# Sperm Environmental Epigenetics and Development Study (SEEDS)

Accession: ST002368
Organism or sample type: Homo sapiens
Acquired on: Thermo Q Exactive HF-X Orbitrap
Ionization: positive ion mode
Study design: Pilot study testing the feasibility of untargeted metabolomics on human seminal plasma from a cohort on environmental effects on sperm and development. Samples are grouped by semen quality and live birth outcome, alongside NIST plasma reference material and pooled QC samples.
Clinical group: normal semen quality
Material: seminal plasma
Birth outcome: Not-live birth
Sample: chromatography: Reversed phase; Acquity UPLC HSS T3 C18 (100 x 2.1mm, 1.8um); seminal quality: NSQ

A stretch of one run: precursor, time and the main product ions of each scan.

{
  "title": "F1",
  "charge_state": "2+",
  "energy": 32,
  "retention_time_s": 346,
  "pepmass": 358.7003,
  "mz": [70.065, 72.081, 84.045, 84.081, 98.096, 110.072, 116.072, 129.105, 167.619, 171.150, 187.106, 197.166, 403.232, 518.261],
  "h": [18, 100, 20, 18, 33, 34, 49, 29, 17, 42, 18, 30, 21, 36]
}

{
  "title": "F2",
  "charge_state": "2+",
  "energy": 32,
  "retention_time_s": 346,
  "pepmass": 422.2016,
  "mz": [70.029, 70.065, 72.081, 86.097, 87.055, 88.040, 110.071, 141.102, 186.124, 214.121, 344.173, 400.713, 403.228, 631.339],
  "h": [18, 94, 55, 30, 18, 24, 33, 20, 100, 28, 25, 94, 22, 56]
}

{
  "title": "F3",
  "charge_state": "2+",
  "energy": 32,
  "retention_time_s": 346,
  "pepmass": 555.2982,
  "mz": [83.060, 84.045, 84.081, 86.097, 101.071, 102.055, 110.072, 129.102, 130.050, 147.077, 185.165, 470.187, 546.763, 820.386],
  "h": [12, 60, 30, 60, 24, 21, 100, 43, 31, 23, 37, 16, 14, 17]
}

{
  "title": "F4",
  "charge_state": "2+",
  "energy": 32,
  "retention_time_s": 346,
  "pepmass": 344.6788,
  "mz": [74.060, 84.045, 84.081, 86.097, 102.055, 120.066, 129.102, 132.102, 154.050, 197.128, 240.137, 318.159, 326.171, 327.171],
  "h": [21, 24, 17, 61, 21, 100, 53, 13, 25, 43, 13, 13, 17, 13]
}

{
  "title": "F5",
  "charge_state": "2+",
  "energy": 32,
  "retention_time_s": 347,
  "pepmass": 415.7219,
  "mz": [72.081, 88.039, 115.190, 127.087, 141.102, 143.078, 169.099, 186.124, 214.119, 274.190, 287.132, 403.226, 518.265, 617.323],
  "h": [47, 14, 10, 10, 17, 11, 15, 100, 30, 19, 13, 50, 15, 40]
}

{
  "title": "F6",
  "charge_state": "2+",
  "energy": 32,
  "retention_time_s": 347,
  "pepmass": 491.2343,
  "mz": [70.065, 72.081, 84.045, 86.097, 110.072, 129.102, 136.076, 398.705, 462.243, 462.573, 476.916, 482.752, 491.239, 659.349],
  "h": [12, 15, 21, 33, 100, 12, 14, 11, 31, 20, 15, 28, 52, 12]
}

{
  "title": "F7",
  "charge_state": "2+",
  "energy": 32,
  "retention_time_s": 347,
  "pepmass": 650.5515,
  "mz": [101.071, 110.072, 129.103, 185.165, 213.159, 614.291, 639.795, 752.694, 753.033, 789.379, 789.708, 790.042, 790.381, 795.383],
  "h": [38, 84, 41, 100, 36, 23, 25, 23, 27, 27, 28, 36, 24, 25]
}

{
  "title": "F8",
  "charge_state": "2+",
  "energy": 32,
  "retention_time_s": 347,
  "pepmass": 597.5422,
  "mz": [84.045, 84.081, 86.096, 101.071, 110.072, 129.102, 132.103, 136.076, 185.166, 201.124, 203.103, 231.098, 243.135, 779.411],
  "h": [61, 39, 68, 30, 100, 37, 22, 13, 16, 62, 21, 13, 16, 12]
}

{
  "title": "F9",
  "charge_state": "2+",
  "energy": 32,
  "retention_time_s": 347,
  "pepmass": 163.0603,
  "mz": [55.935, 70.942, 71.929, 72.937, 84.960, 89.940, 90.948, 99.935, 102.968, 105.935, 123.946, 130.963, 148.974, 149.961],
  "h": [19, 10, 17, 16, 75, 11, 13, 8, 32, 100, 36, 11, 8, 22]
}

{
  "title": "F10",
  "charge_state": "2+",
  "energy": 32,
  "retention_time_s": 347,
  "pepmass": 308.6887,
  "mz": [110.072, 190.874, 208.882, 216.049, 218.868, 219.601, 236.885, 244.880, 262.895, 277.177, 308.685, 357.612, 358.797, 479.311],
  "h": [100, 42, 46, 28, 60, 26, 27, 32, 71, 29, 84, 29, 28, 35]
}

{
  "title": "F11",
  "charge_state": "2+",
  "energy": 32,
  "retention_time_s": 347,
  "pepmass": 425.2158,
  "mz": [72.081, 84.044, 84.081, 86.096, 88.039, 101.071, 110.071, 129.102, 130.050, 171.150, 179.671, 215.838, 415.039, 532.948],
  "h": [100, 24, 27, 31, 13, 14, 60, 19, 12, 11, 10, 11, 9, 10]
}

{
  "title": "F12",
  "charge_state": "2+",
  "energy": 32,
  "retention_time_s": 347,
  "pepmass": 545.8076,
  "mz": [84.045, 84.081, 86.097, 101.072, 102.055, 110.072, 129.102, 133.061, 185.165, 187.145, 535.011, 535.267, 608.815, 653.774],
  "h": [43, 39, 100, 21, 19, 28, 48, 17, 32, 14, 15, 22, 19, 20]
}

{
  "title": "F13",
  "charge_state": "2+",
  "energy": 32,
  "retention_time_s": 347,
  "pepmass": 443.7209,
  "mz": [84.044, 84.081, 88.039, 102.055, 110.071, 129.103, 133.062, 297.186, 315.195, 426.201, 437.879, 438.207, 490.215, 490.714],
  "h": [32, 56, 52, 23, 100, 35, 25, 18, 43, 16, 24, 16, 45, 17]
}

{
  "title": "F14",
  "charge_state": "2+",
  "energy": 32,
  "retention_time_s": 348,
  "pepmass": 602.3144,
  "mz": [84.044, 84.081, 86.096, 102.055, 110.071, 129.103, 131.118, 201.124, 242.150, 598.562, 602.316, 723.375, 760.379, 798.906],
  "h": [47, 27, 81, 22, 63, 33, 24, 32, 17, 15, 43, 100, 29, 16]
}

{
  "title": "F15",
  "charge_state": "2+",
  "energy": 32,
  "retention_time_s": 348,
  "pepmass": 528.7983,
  "mz": [84.044, 84.081, 86.096, 101.072, 102.055, 110.072, 129.102, 130.050, 140.072, 147.077, 185.165, 213.158, 590.294, 592.312],
  "h": [54, 25, 100, 22, 28, 59, 26, 25, 12, 22, 46, 15, 13, 11]
}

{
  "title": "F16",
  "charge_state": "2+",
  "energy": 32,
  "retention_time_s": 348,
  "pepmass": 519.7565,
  "mz": [72.081, 84.044, 84.081, 86.096, 101.071, 102.055, 110.071, 112.112, 129.103, 130.050, 140.071, 147.077, 185.164, 201.123],
  "h": [72, 61, 51, 100, 20, 23, 75, 16, 42, 21, 12, 15, 30, 21]
}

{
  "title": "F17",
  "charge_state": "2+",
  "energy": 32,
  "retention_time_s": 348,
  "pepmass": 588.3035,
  "mz": [84.045, 84.080, 86.097, 101.071, 106.049, 110.071, 129.102, 130.050, 156.077, 185.166, 201.124, 500.658, 553.541, 582.884],
  "h": [78, 39, 69, 29, 25, 100, 49, 31, 27, 19, 20, 37, 20, 21]
}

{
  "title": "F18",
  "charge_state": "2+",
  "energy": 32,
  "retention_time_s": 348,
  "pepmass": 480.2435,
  "mz": [72.081, 84.045, 84.081, 88.040, 127.087, 129.103, 141.102, 169.097, 186.124, 214.119, 532.274, 647.301, 746.367, 747.379],
  "h": [54, 16, 14, 12, 14, 18, 19, 19, 100, 30, 41, 20, 38, 11]
}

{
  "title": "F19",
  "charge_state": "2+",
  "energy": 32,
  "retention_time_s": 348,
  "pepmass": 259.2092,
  "mz": [58.066, 84.081, 112.113, 127.051, 164.901, 183.913, 213.166, 213.920, 218.869, 227.937, 250.696, 251.200, 259.211, 389.281],
  "h": [22, 26, 41, 26, 31, 20, 18, 16, 41, 22, 100, 21, 54, 24]
}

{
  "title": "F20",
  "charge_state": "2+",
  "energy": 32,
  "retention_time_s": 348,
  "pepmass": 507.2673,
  "mz": [72.081, 84.081, 86.096, 110.071, 129.102, 141.102, 183.113, 201.123, 229.118, 266.161, 344.145, 498.269, 507.268, 785.417],
  "h": [8, 10, 42, 60, 22, 9, 9, 100, 19, 14, 11, 10, 86, 10]
}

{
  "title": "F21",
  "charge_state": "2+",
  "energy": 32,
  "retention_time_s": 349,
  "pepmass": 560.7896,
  "mz": [84.044, 84.081, 86.097, 102.056, 105.066, 110.072, 129.102, 166.063, 185.167, 234.125, 251.154, 532.267, 532.514, 560.786],
  "h": [24, 42, 61, 12, 10, 100, 48, 19, 13, 12, 13, 12, 10, 32]
}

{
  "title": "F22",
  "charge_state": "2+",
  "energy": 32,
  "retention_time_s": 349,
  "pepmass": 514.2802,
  "mz": [72.081, 84.044, 84.081, 86.097, 110.071, 111.075, 129.067, 129.102, 136.076, 201.123, 209.139, 240.097, 550.307, 550.632],
  "h": [15, 35, 14, 36, 100, 11, 19, 18, 53, 20, 11, 15, 12, 11]
}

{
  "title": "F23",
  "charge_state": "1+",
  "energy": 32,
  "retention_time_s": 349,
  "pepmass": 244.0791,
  "mz": [55.907, 81.070, 86.097, 86.994, 99.081, 141.185, 181.918, 185.118, 185.910, 208.174, 226.069, 229.933, 230.007, 244.077],
  "h": [4, 6, 7, 6, 12, 4, 9, 5, 11, 5, 12, 6, 5, 100]
}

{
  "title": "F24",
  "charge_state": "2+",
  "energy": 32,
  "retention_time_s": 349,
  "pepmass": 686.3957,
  "mz": [110.072, 129.102, 130.050, 147.077, 215.140, 216.099, 240.135, 243.136, 484.313, 565.333, 660.367, 686.394, 789.408, 888.478],
  "h": [15, 77, 8, 16, 7, 8, 11, 8, 10, 12, 10, 100, 9, 9]
}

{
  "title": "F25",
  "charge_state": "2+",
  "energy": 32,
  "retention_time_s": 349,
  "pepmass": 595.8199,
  "mz": [84.044, 84.081, 86.097, 101.071, 110.071, 129.103, 140.069, 156.077, 185.165, 203.103, 213.159, 231.099, 717.697, 718.030],
  "h": [64, 45, 100, 42, 91, 62, 32, 38, 71, 39, 30, 40, 54, 26]
}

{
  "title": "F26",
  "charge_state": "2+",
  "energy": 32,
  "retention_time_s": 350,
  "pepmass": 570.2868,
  "mz": [84.045, 84.081, 86.097, 101.071, 110.072, 129.102, 132.102, 197.130, 201.124, 243.132, 635.688, 672.697, 673.027, 715.380],
  "h": [92, 25, 84, 34, 100, 37, 29, 17, 82, 18, 15, 31, 21, 21]
}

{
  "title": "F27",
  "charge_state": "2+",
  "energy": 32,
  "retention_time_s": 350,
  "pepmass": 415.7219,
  "mz": [72.081, 86.097, 88.040, 110.072, 112.216, 129.102, 141.103, 186.124, 214.120, 274.188, 403.228, 455.246, 518.261, 617.321],
  "h": [58, 20, 25, 32, 12, 28, 22, 100, 28, 17, 46, 18, 18, 36]
}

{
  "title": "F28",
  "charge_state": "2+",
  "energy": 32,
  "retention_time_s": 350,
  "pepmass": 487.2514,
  "mz": [72.081, 86.097, 88.040, 110.072, 127.087, 141.103, 169.098, 186.124, 201.125, 214.119, 532.279, 661.314, 760.388, 761.382],
  "h": [45, 14, 13, 18, 15, 16, 16, 100, 21, 31, 20, 23, 51, 16]
}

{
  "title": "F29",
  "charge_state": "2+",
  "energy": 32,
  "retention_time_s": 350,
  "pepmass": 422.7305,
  "mz": [70.065, 72.081, 110.072, 141.103, 186.124, 214.117, 334.240, 344.180, 352.249, 400.717, 401.216, 406.296, 532.278, 631.339],
  "h": [25, 84, 28, 21, 94, 22, 22, 23, 100, 97, 23, 46, 22, 48]
}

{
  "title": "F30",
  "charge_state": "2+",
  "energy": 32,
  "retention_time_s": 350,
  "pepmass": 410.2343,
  "mz": [84.044, 84.081, 110.071, 129.102, 130.087, 136.076, 147.112, 195.084, 401.226, 410.235, 442.269, 460.280, 527.279, 545.299],
  "h": [4, 45, 13, 25, 9, 6, 7, 5, 5, 100, 8, 17, 5, 4]
}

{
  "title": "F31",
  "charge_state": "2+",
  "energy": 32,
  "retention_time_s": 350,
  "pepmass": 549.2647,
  "mz": [84.045, 84.081, 86.096, 101.072, 110.072, 116.070, 129.103, 130.050, 147.077, 161.092, 189.087, 284.138, 452.228, 468.755],
  "h": [27, 20, 70, 13, 100, 13, 23, 31, 41, 30, 22, 17, 23, 12]
}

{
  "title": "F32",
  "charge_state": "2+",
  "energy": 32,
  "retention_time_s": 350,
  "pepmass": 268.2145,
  "mz": [58.065, 83.001, 84.081, 85.089, 98.096, 112.112, 140.107, 147.631, 156.144, 250.695, 253.878, 259.206, 259.701, 402.046],
  "h": [18, 12, 35, 22, 28, 40, 18, 37, 100, 37, 21, 18, 30, 16]
}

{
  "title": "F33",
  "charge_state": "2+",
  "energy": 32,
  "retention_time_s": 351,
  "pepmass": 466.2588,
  "mz": [72.081, 74.060, 84.045, 129.102, 140.071, 168.065, 185.092, 203.103, 215.139, 231.098, 243.135, 261.156, 360.225, 701.421],
  "h": [28, 36, 18, 37, 36, 20, 18, 100, 21, 75, 21, 37, 26, 40]
}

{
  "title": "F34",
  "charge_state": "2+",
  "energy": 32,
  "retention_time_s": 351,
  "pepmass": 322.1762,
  "mz": [110.071, 156.077, 208.884, 218.865, 247.109, 263.092, 275.126, 302.798, 304.166, 304.668, 313.169, 313.672, 315.198, 331.494],
  "h": [96, 76, 25, 23, 22, 33, 77, 26, 100, 31, 75, 29, 25, 15]
}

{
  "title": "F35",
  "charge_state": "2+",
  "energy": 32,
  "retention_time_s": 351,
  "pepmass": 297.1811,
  "mz": [73.047, 84.081, 103.039, 225.041, 265.022, 266.989, 279.172, 279.671, 281.051, 283.031, 288.175, 288.675, 299.062, 300.063],
  "h": [4, 10, 2, 2, 6, 3, 6, 2, 22, 18, 21, 7, 100, 7]
}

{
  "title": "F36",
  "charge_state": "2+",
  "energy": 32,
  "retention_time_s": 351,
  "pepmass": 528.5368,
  "mz": [83.061, 84.045, 84.081, 86.096, 101.071, 102.055, 110.071, 129.102, 173.130, 185.167, 186.123, 201.124, 512.740, 856.314],
  "h": [10, 32, 34, 59, 12, 12, 100, 26, 20, 18, 8, 18, 9, 9]
}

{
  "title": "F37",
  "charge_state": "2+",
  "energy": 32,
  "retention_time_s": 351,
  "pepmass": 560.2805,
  "mz": [84.045, 84.081, 86.096, 110.072, 129.102, 460.282, 560.280, 679.684, 680.000, 707.346, 707.681, 713.353, 713.687, 714.019],
  "h": [24, 46, 23, 100, 44, 32, 20, 23, 20, 19, 20, 47, 46, 32]
}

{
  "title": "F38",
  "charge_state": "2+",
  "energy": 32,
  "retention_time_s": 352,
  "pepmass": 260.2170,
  "mz": [58.065, 84.081, 112.112, 183.912, 185.929, 213.961, 214.171, 227.936, 242.700, 251.704, 252.205, 260.219, 391.295, 462.376],
  "h": [21, 26, 30, 14, 6, 10, 8, 12, 10, 99, 30, 100, 26, 7]
}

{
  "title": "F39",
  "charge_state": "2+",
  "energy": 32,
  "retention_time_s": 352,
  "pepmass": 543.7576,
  "mz": [84.044, 84.081, 86.097, 101.071, 102.055, 110.072, 129.102, 130.050, 147.076, 201.124, 234.108, 535.250, 535.450, 535.648],
  "h": [69, 52, 56, 27, 11, 100, 45, 66, 64, 10, 41, 15, 12, 10]
}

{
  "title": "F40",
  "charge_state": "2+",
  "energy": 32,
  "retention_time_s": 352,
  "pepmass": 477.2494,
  "mz": [70.065, 74.060, 84.044, 84.080, 86.097, 110.072, 129.102, 130.049, 185.093, 203.101, 231.096, 433.544, 468.742, 477.253],
  "h": [20, 13, 15, 20, 20, 49, 20, 9, 8, 20, 11, 12, 10, 100]
}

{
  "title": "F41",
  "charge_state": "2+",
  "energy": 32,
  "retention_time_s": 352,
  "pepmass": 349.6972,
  "mz": [70.065, 84.081, 110.071, 126.056, 132.589, 181.115, 195.114, 213.125, 243.641, 261.060, 292.165, 389.217, 458.280, 486.269],
  "h": [100, 11, 9, 8, 7, 22, 32, 22, 17, 6, 15, 42, 6, 6]
}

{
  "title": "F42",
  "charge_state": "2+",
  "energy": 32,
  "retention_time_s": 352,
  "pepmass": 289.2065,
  "mz": [72.081, 98.096, 113.061, 116.070, 158.118, 222.159, 231.166, 231.667, 268.188, 286.200, 289.207, 302.805, 402.287, 420.296],
  "h": [5, 12, 5, 16, 34, 6, 23, 5, 6, 6, 100, 4, 4, 20]
}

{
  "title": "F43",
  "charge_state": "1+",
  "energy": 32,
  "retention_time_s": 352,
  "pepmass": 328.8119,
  "mz": [84.081, 98.984, 100.951, 269.127, 297.050, 302.813, 315.944],
  "h": [63, 69, 24, 100, 67, 32, 28]
}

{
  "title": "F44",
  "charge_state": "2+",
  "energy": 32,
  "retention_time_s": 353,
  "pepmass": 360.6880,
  "mz": [70.065, 84.081, 98.060, 110.071, 126.055, 129.103, 203.104, 231.096, 302.767, 312.162, 360.690, 429.203, 526.260, 623.322],
  "h": [95, 14, 25, 24, 13, 17, 25, 19, 17, 24, 100, 14, 45, 29]
}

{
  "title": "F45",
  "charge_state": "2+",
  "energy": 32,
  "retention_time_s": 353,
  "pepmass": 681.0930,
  "mz": [101.071, 110.072, 129.068, 129.103, 130.050, 147.077, 646.290, 650.294, 650.546, 654.323, 661.296, 661.546, 661.798, 669.811],
  "h": [21, 100, 18, 56, 77, 68, 15, 19, 20, 17, 20, 22, 15, 20]
}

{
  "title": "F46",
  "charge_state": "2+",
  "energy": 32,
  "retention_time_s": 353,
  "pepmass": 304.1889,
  "mz": [60.081, 85.029, 97.102, 125.096, 143.107, 144.102, 227.128],
  "h": [10, 100, 5, 19, 4, 5, 44]
}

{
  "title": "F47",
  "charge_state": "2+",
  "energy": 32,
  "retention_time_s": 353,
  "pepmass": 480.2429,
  "mz": [72.081, 84.081, 88.040, 110.072, 127.087, 129.103, 169.097, 186.124, 187.110, 214.118, 480.246, 532.272, 647.305, 746.369],
  "h": [46, 36, 14, 24, 15, 20, 18, 100, 15, 31, 40, 41, 20, 40]
}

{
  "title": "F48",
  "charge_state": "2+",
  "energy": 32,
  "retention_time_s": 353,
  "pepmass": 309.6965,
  "mz": [84.081, 110.071, 156.077, 256.187, 264.184, 278.181, 287.190, 300.691, 301.194, 309.697, 334.239, 436.307, 481.329, 482.327],
  "h": [11, 66, 6, 5, 6, 9, 5, 16, 6, 100, 7, 11, 20, 5]
}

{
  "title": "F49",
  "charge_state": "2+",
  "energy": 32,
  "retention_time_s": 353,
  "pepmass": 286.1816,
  "mz": [70.065, 72.081, 86.096, 116.071, 138.052, 143.118, 171.113, 188.068, 189.071, 203.102, 239.150, 256.177, 369.262],
  "h": [19, 2, 14, 100, 2, 37, 10, 6, 13, 3, 6, 7, 5]
}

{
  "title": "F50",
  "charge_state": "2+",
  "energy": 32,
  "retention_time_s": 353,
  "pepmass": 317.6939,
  "mz": [84.081, 110.072, 129.103, 130.086, 156.077, 266.161, 284.171, 297.185, 299.682, 300.188, 308.688, 309.192, 315.196, 317.694],
  "h": [55, 100, 19, 15, 25, 19, 30, 15, 34, 11, 59, 18, 21, 83]
}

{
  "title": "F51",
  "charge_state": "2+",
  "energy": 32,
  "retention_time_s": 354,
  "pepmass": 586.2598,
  "mz": [86.096, 110.071, 120.081, 129.102, 175.119, 201.124, 253.096, 462.249, 472.201, 577.269, 577.756, 586.262, 714.329, 943.419],
  "h": [22, 39, 10, 9, 12, 49, 7, 13, 9, 14, 8, 100, 9, 8]
}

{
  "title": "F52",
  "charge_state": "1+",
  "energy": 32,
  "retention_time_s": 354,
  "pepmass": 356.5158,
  "mz": [84.044, 84.081, 110.071, 129.103, 302.795, 341.152, 349.657, 350.157],
  "h": [68, 100, 94, 39, 53, 31, 52, 43]
}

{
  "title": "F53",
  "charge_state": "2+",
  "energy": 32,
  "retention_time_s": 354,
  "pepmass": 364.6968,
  "mz": [70.029, 70.065, 84.081, 110.072, 129.139, 229.154, 304.179, 307.103, 313.184, 336.187, 336.688, 336.936, 364.697, 501.209],
  "h": [20, 100, 23, 24, 21, 25, 18, 22, 46, 44, 17, 17, 53, 31]
}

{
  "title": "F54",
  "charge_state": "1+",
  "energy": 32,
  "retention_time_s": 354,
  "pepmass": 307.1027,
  "mz": [77.969, 116.992, 149.068, 158.020, 160.034, 216.048, 307.100],
  "h": [3, 2, 3, 8, 5, 39, 100]
}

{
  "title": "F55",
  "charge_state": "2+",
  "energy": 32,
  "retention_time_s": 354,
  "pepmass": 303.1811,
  "mz": [85.028, 110.071, 239.165, 248.170, 248.670, 257.176, 257.675, 271.173, 271.672, 280.178, 280.679, 294.174, 303.182, 386.268],
  "h": [8, 23, 8, 36, 13, 29, 10, 33, 15, 83, 28, 9, 100, 5]
}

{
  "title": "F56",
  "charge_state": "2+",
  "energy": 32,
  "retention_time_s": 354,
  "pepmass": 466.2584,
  "mz": [70.065, 72.081, 74.060, 84.044, 84.081, 86.096, 101.071, 110.071, 129.103, 203.101, 223.144, 231.098, 330.141, 701.422],
  "h": [34, 19, 17, 36, 36, 43, 17, 100, 55, 23, 15, 16, 19, 15]
}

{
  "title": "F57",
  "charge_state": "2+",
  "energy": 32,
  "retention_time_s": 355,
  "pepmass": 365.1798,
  "mz": [60.552, 70.065, 84.081, 100.946, 112.112, 120.080, 129.138, 218.872, 302.781, 313.184, 313.688, 336.189, 336.929, 450.785],
  "h": [22, 100, 52, 30, 39, 22, 33, 26, 36, 67, 25, 74, 27, 24]
}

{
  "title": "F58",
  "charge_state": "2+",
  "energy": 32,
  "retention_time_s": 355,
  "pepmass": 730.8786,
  "mz": [120.081, 129.102, 222.124, 240.134, 253.118, 590.825, 604.823, 605.319, 664.360, 678.357, 678.856, 721.880, 730.882, 892.451],
  "h": [18, 19, 2, 3, 3, 2, 6, 2, 3, 5, 3, 3, 100, 3]
}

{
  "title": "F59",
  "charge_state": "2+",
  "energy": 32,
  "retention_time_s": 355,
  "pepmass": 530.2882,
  "mz": [84.045, 84.081, 86.096, 102.055, 110.071, 120.081, 129.102, 140.070, 147.113, 261.157, 360.225, 459.293, 521.284, 521.783],
  "h": [43, 33, 37, 41, 21, 44, 65, 27, 19, 47, 34, 21, 100, 48]
}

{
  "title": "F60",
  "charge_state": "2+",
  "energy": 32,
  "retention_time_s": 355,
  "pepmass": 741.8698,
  "mz": [120.081, 129.102, 588.228, 601.816, 615.814, 616.313, 675.352, 689.353, 698.356, 698.849, 710.873, 732.871, 733.358, 741.874],
  "h": [4, 6, 1, 1, 4, 2, 2, 1, 4, 2, 2, 4, 4, 100]
}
